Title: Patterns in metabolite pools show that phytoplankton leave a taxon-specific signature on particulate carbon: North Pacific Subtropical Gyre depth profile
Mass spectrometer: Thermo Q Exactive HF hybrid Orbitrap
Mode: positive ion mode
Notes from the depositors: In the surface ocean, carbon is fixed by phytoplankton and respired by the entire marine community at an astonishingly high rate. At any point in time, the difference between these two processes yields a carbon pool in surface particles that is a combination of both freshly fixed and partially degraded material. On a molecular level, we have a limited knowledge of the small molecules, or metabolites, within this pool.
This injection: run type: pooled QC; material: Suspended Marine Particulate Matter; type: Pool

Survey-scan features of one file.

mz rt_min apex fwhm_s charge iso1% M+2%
241.216 0.03 1.7e4 1 - - -
177.091 0.04 1.9e4 1 - - -
299.062 0.04 1.5e5 4 - - -
149.133 0.04 2.4e4 2 - - -
161.132 0.04 2.0e4 2 - - -
213.221 0.04 1.9e4 3 - - -
152.017 0.04 1.8e4 3 - - -
92.037 0.05 2.5e4 4 - - -
102.100 0.05 2.0e4 4 - - -
300.061 0.06 2.9e4 4 - - -
216.096 0.07 2.7e5 2 - - -
164.118 0.07 3.1e5 2 1 9 -
202.109 0.07 2.4e5 2 - - -
167.093 0.07 1.5e5 2 - - -
98.048 0.07 1.4e5 3 - - -
166.098 0.07 1.4e5 6 - - -
109.040 0.07 1.3e5 2 - - -
139.074 0.07 1.2e5 1 - - -
140.058 0.07 9.9e4 2 - - -
135.067 0.07 8.1e4 4 - - -
93.045 0.07 7.9e4 1 - - -
253.101 0.07 7.4e4 2 - - -
180.090 0.07 7.0e4 2 - - -
104.037 0.07 6.8e4 2 - - -
178.134 0.07 6.8e4 1 - - -
159.067 0.07 6.7e4 1 - - -
122.048 0.07 5.4e4 1 - - -
220.119 0.07 4.7e4 2 - - -
154.061 0.07 4.4e4 7 - - -
132.056 0.07 4.3e4 1 - - -
192.150 0.07 4.2e4 1 - - -
121.064 0.07 3.8e4 5 - - -
96.069 0.07 3.7e4 31 - - -
100.064 0.07 3.6e4 4 - - -
180.113 0.07 3.4e4 4 - - -
177.077 0.07 3.3e4 4 - - -
94.041 0.07 3.0e4 1 - - -
106.053 0.07 3.0e4 1 - - -
191.093 0.07 2.4e4 3 - - -
139.988 0.09 2.5e5 1 - - -
99.513 0.09 2.4e5 1 - - -
156.991 0.09 1.9e5 1 - - -
111.021 0.09 1.8e5 1 - - -
141.984 0.09 8.4e4 1 - - -
177.114 0.09 5.9e4 3 - - -
189.114 0.09 4.4e4 4 - - -
175.098 0.09 4.3e4 2 - - -
192.125 0.09 4.1e4 3 - - -
252.973 0.09 3.3e4 29 - - -
190.109 0.09 3.0e4 2 - - -
176.093 0.09 2.8e4 2 - - -
222.135 0.09 2.6e4 4 - - -
151.106 0.09 2.2e4 3 - - -
125.082 0.10 3.2e5 3 - - -
112.087 0.10 3.1e5 24 - - -
170.027 0.10 3.1e5 5 1 7 -
226.053 0.10 2.8e5 5 1 11 -
138.066 0.10 2.4e5 18 - - -
110.072 0.10 2.1e5 9 - - -
230.085 0.10 1.9e5 9 - - -
111.056 0.10 1.9e5 30 - - -
138.103 0.10 1.8e5 29 - - -
136.087 0.10 1.6e5 14 - - -
149.082 0.10 1.6e5 4 - - -
151.098 0.10 1.6e5 3 - - -
152.082 0.10 1.1e5 21 - - -
154.098 0.10 1.1e5 30 - - -
163.098 0.10 1.1e5 5 - - -
126.066 0.10 1.1e5 30 - - -
153.114 0.10 9.3e4 7 - - -
101.035 0.10 9.1e4 13 - - -
169.109 0.10 8.6e4 4 - - -
148.087 0.10 8.5e4 12 - - -
236.072 0.10 6.6e4 27 - - -
96.045 0.10 6.1e4 30 - - -
134.071 0.10 5.7e4 8 - - -
123.067 0.10 5.5e4 6 - - -
97.040 0.10 5.3e4 30 - - -
178.109 0.10 4.4e4 5 - - -
150.066 0.10 4.1e4 7 - - -
193.109 0.10 3.6e4 9 - - -
108.056 0.10 3.6e4 6 - - -
207.125 0.10 3.1e4 7 - - -
126.055 0.10 2.9e4 29 - - -
191.129 0.10 2.8e4 29 - - -
196.108 0.10 2.7e4 8 - - -
194.104 0.10 2.6e4 3 - - -
165.046 0.10 2.5e4 2 - - -
195.124 0.10 2.4e4 2 - - -
204.125 0.10 2.3e4 2 - - -
128.046 0.10 1.8e4 4 - - -
124.051 0.11 1.2e5 4 - - -
142.061 0.11 6.1e4 29 - - -
141.102 0.11 4.1e4 29 - - -
165.077 0.11 3.7e4 6 - - -
121.076 0.11 3.4e4 26 - - -
242.048 0.11 3.4e4 6 - - -
136.051 0.11 3.0e4 6 - - -
185.038 0.11 2.9e4 4 - - -
169.097 0.11 2.6e4 28 - - -
